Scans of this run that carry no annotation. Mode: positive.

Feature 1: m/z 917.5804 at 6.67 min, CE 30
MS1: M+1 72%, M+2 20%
mz,intensity
579.2614,100
636.4696,98
565.2461,76
552.2735,68
639.2829,67
551.2665,66
317.2095,56
607.2559,53
580.2672,41
635.4671,39
503.2458,36
637.4733,35
318.2130,32
606.2490,26
521.2559,26
547.2343,18
566.2497,16
608.2610,15
553.2776,13
640.2864,13
885.5550,12
480.2549,11
600.5126,10
622.4929,10
799.5583,9
504.2498,8
830.5762,7
520.2488,7

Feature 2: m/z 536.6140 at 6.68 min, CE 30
mz,intensity
536.6136,100
299.0622,28
149.0453,8
282.2794,8
281.0517,8
167.0558,8
344.9770,7
300.0629,6
415.0363,4
359.0292,4
73.0470,4
91.0576,3
239.0949,2
221.0853,2
282.0530,2
223.0644,2
190.0721,2
345.9780,2
322.0793,2
225.0432,2
114.0734,2
281.2964,2
416.0400,1
341.0168,1
367.9931,1
326.9678,1
299.3075,1
360.0282,1

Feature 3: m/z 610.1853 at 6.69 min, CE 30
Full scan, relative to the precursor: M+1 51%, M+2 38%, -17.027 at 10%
mz,intensity
355.0706,100
285.0102,69
73.0470,48
299.0624,47
239.0954,41
91.0575,30
221.0848,26
531.2395,22
591.2615,21
114.0735,20
418.9960,20
356.0711,20
149.0451,17
167.0558,15
559.2361,15
400.9841,12
592.2652,12
532.2435,12
281.0514,11
344.9769,11
286.0111,9
560.2378,8
550.2574,8
497.2734,7
415.0376,7
515.2457,7
300.0628,6
268.9790,5

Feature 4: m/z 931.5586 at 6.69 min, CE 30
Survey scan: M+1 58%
mz,intensity
653.2617,100
565.2458,89
566.2525,86
593.2400,78
621.2352,61
579.2252,41
517.2246,37
635.2511,35
594.2454,35
654.2645,28
535.2338,24
622.2391,23
561.2144,23
625.2665,18
575.2304,17
620.2272,16
637.2305,16
603.2255,16
567.2564,15
580.2272,10
636.2562,10
903.5617,9
551.2325,8
829.5290,7
533.2158,7
607.2590,6
547.2339,6
562.2209,6

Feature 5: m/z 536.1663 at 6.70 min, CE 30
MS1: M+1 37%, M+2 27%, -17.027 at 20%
mz,intensity
299.0623,100
149.0450,26
167.0556,26
344.9774,24
281.0512,22
300.0635,14
73.0469,13
415.0390,12
359.0285,12
91.0577,9
282.2803,9
223.0647,8
239.0957,6
190.0720,6
322.0794,6
282.0538,5
114.0734,5
225.0434,5
367.9938,4
345.9779,4
221.0852,4
149.0306,3
416.0378,3
188.0933,3

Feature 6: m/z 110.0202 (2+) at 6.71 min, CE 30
mz,intensity
87.0042,100
98.5122,61
77.9989,56
89.5069,55
110.0202,39
113.9639,31
131.9745,12
154.9905,6
86.5057,5
87.5054,5
99.0136,4
99.5123,4
90.0083,4
86.0065,4
88.0044,3
68.9934,3

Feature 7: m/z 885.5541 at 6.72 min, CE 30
mz,intensity
607.2554,100
547.2346,86
591.2612,34
579.2612,26
531.2399,25
548.2396,21
606.2487,19
549.2507,18
608.2606,18
559.2348,15
503.2453,14
609.2710,13
515.2448,5
501.2295,5
857.5590,4
521.2571,4
536.2427,4
519.2405,3
589.2458,3
534.2271,3
475.2130,3

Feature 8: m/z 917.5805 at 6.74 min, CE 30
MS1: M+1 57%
mz,intensity
579.2617,100
636.4697,73
565.2457,72
551.2663,64
552.2734,63
639.2831,56
607.2565,51
317.2095,42
580.2666,37
503.2453,35
635.4669,31
637.4729,25
318.2128,22
606.2476,22
521.2549,21
547.2352,18
566.2480,16
640.2850,14
608.2609,13
553.2777,13
885.5563,10
799.5568,10
480.2527,9
830.5676,9
504.2505,8
600.5082,8
520.2478,7
622.4924,7

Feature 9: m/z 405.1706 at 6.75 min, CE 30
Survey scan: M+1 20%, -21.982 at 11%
mz,intensity
203.0707,100
204.0739,9
269.1189,9
203.1085,5
129.0188,4

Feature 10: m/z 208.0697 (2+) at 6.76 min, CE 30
mz,intensity
57.0700,100
251.0370,64
274.0535,62
165.1137,54
217.9907,24
140.4987,22
166.0980,20
113.9638,19
194.9741,15
131.4940,15
124.0873,14
148.0876,12
275.0562,12
151.0286,11
152.0075,11
163.5155,9
83.0607,8
238.9642,8
315.0790,7
250.0405,7
152.0708,6
252.0405,6
220.9540,6
154.9908,6
115.9642,6
269.0471,5
149.0240,5
117.9603,5

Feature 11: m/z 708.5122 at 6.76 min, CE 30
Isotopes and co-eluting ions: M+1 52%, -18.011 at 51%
mz,intensity
495.2665,100
551.3292,62
496.2699,19
607.3920,17
439.2040,17
552.3325,15
608.3947,4

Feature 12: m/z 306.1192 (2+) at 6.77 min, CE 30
mz,intensity
251.0368,100
381.0426,60
149.0237,58
324.9817,49
105.0339,42
335.0953,36
274.0531,35
351.0898,30
511.1777,26
411.1258,24
193.9938,23
205.5021,22
238.9648,20
184.9895,19
194.9748,18
220.9534,17
295.0279,13
382.0483,13
342.9919,12
366.0074,12
217.9904,12
299.0022,11
261.9825,9
212.9863,9
452.1556,8
317.0133,8
346.4434,8
252.0382,8

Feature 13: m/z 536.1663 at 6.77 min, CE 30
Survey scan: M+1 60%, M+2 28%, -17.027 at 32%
mz,intensity
299.0623,100
149.0451,30
167.0558,28
281.0518,24
344.9769,24
415.0375,16
73.0468,16
300.0623,14
359.0303,14
282.2794,11
223.0649,9
91.0576,9
239.0959,8
322.0784,7
367.9932,6
190.0714,6
282.0536,5
221.0850,5
345.9773,5
95.0855,4
225.0431,4
416.0385,4
114.0738,3

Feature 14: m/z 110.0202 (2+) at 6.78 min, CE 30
mz,intensity
87.0042,100
98.5122,60
77.9989,55
89.5069,52
110.0203,35
113.9639,31
131.9745,12
154.9905,6
87.5053,5
99.5124,5
88.0043,4
99.0137,4
86.5058,4
68.9934,4
90.0083,4
86.0066,3

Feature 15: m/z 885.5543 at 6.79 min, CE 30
mz,intensity
607.2556,100
547.2348,88
591.2615,37
531.2401,27
579.2614,25
548.2399,22
606.2490,20
549.2509,19
608.2609,19
559.2350,17
609.2714,14
503.2455,14
515.2459,5
501.2294,4
857.5593,4
521.2570,4
536.2430,4
592.2640,3
589.2468,3
519.2404,3
580.2640,3

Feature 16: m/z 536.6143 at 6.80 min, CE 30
mz,intensity
536.6137,100
299.0625,21
149.0452,6
281.0514,6
344.9772,5
282.2797,5
167.0558,5
300.0628,4
73.0470,4
359.0296,3
415.0385,3
239.0957,2
345.9761,2
282.0528,1
91.0575,1
221.0853,1
223.0641,1
322.0780,1
281.2966,1
190.0718,1
225.0436,1
416.0403,1
114.0737,1
341.0200,1
326.9637,1
299.3049,1
367.9943,1
81.0700,1

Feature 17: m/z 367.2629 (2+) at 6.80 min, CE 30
mz,intensity
329.1776,100
357.2097,85
339.1986,84
95.0857,64
85.1013,62
311.1688,59
385.2054,43
352.1959,41
380.2263,40
413.2356,38
81.0703,30
146.9743,30
109.1016,28
83.0859,26
375.2218,23
97.1014,23
330.1794,17
123.1174,16
340.2026,15
347.1938,14
149.1331,13
358.2109,13
113.9646,12
137.1329,11
356.2145,11
349.2767,10
92.4542,10
322.2477,10

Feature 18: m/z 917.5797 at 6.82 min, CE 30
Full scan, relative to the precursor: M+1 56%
mz,intensity
579.2612,100
636.4691,75
565.2458,69
552.2734,62
551.2657,60
639.2825,56
607.2559,52
317.2095,47
503.2450,37
580.2659,37
635.4656,33
318.2127,27
637.4727,25
606.2496,23
521.2548,20
547.2335,19
566.2479,15
640.2852,14
608.2593,13
553.2776,12
480.2516,11
885.5539,10
830.5717,9
600.5076,9
799.5536,8
504.2500,8
520.2473,7
622.4930,6

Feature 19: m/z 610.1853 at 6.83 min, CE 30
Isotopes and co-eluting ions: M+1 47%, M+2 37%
mz,intensity
355.0707,100
285.0102,74
299.0623,43
73.0470,41
239.0954,38
531.2396,34
91.0575,31
221.0848,28
591.2607,28
559.2345,22
114.0735,21
418.9958,20
356.0715,19
532.2438,18
149.0450,17
167.0556,17
592.2646,15
400.9855,14
560.2374,12
344.9767,12
550.2560,12
281.0514,10
286.0105,10
497.2758,9
515.2451,9
415.0380,8
300.0629,7
549.2520,6

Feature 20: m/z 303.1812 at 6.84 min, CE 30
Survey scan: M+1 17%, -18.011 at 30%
mz,intensity
244.2642,100
284.2580,75
256.2621,42
120.0655,42
226.2540,38
188.7999,24

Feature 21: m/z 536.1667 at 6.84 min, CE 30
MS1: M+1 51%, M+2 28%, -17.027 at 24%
mz,intensity
299.0622,100
167.0560,29
281.0522,29
149.0450,27
344.9772,25
300.0639,18
415.0376,17
73.0469,15
359.0293,12
91.0576,12
239.0954,10
282.2794,9
221.0857,8
223.0643,7
225.0430,7
322.0785,6
282.0528,5
114.0734,5
345.9753,5
190.0717,5
326.9664,4
95.0860,4
367.9955,3
341.0200,3
416.0399,3

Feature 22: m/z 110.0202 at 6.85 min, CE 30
mz,intensity
87.0042,100
77.9989,55
42.0340,28
110.0202,28
88.0044,4
99.0135,4
90.0085,3
86.0066,3

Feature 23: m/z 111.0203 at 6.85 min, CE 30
mz,intensity
87.0041,100
77.9989,51
42.0340,29
88.0043,13
99.0135,8
111.0204,7
90.0082,6
68.9934,3

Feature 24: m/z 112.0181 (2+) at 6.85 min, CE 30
mz,intensity
99.5124,100
88.0043,83
100.5101,48
89.0021,45
112.0181,31
90.5070,23
97.0098,19
100.0118,16
88.5031,16
98.0075,15
115.9644,13
91.5049,13
78.9989,11
133.9748,9
138.9801,8
108.5177,7
79.9967,7
117.9596,7
91.0059,7
101.5092,5
131.5339,5
135.9701,5
156.9906,5
109.5154,4
101.0110,4
87.5050,4
79.4982,4
140.9755,4

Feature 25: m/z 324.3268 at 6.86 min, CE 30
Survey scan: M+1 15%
mz,intensity
324.3268,100
86.0966,2

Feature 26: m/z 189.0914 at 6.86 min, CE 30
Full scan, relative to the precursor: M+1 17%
mz,intensity
189.0915,100
119.0273,3
146.0390,1
147.1170,1
95.0639,1
166.1293,1
146.8957,1

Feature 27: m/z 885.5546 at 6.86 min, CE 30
mz,intensity
607.2557,100
547.2347,83
591.2612,31
579.2611,26
531.2399,23
549.2506,19
548.2397,18
606.2482,16
503.2451,16
608.2613,16
559.2346,14
609.2714,12
501.2287,5
515.2448,5
521.2575,4
534.2265,4
475.2137,3
536.2432,3
589.2457,3
519.2413,3
857.5578,3

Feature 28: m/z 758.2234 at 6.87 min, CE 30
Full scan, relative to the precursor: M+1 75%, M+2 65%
mz,intensity
184.0737,100
299.0624,39
359.0295,24
149.0451,16
225.0435,11
281.0519,11
239.0956,11
344.9778,10
221.0845,10
167.0556,9
415.0375,9
355.0713,9
285.0105,8
341.0195,7
91.0577,7
86.0966,5
300.0626,5
360.0314,4
185.0778,4
190.0723,3

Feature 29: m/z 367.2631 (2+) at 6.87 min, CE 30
mz,intensity
329.1780,100
357.2089,100
95.0856,87
339.1983,67
311.1677,55
81.0701,50
385.2035,47
85.1015,44
109.1013,41
380.2236,40
352.1943,40
83.0859,33
413.2354,28
146.9747,24
330.1835,21
358.2142,21
97.1013,18
347.1900,18
340.2024,18
375.2187,13
426.2375,12
123.1170,11
381.2270,10
454.2568,10
113.9638,9
465.6370,9
204.0880,9
338.2000,9

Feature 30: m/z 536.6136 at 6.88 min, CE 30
mz,intensity
536.6137,100
299.0624,19
149.0453,6
281.0518,6
282.2801,6
344.9776,5
167.0555,5
300.0638,4
73.0470,3
415.0364,3
359.0302,2
239.0968,2
91.0576,1
221.0857,1
223.0644,1
282.0526,1
345.9779,1
416.0383,1
114.0740,1
322.0796,1
225.0443,1
190.0724,1
326.9672,1
281.2974,1
95.0855,1
299.3065,1
367.9920,1
284.3328,1

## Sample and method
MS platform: Thermo Orbitrap Exploris 120
Method: positive ion mode
Group: psychrophile
Treatment: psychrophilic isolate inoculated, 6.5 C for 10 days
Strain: isolate D73
Material: sterilized milk culture
Run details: chromatography: Reversed phase; ACQUITY UPLC HSS T3 (150 x 2.1mm,1.8um)
Data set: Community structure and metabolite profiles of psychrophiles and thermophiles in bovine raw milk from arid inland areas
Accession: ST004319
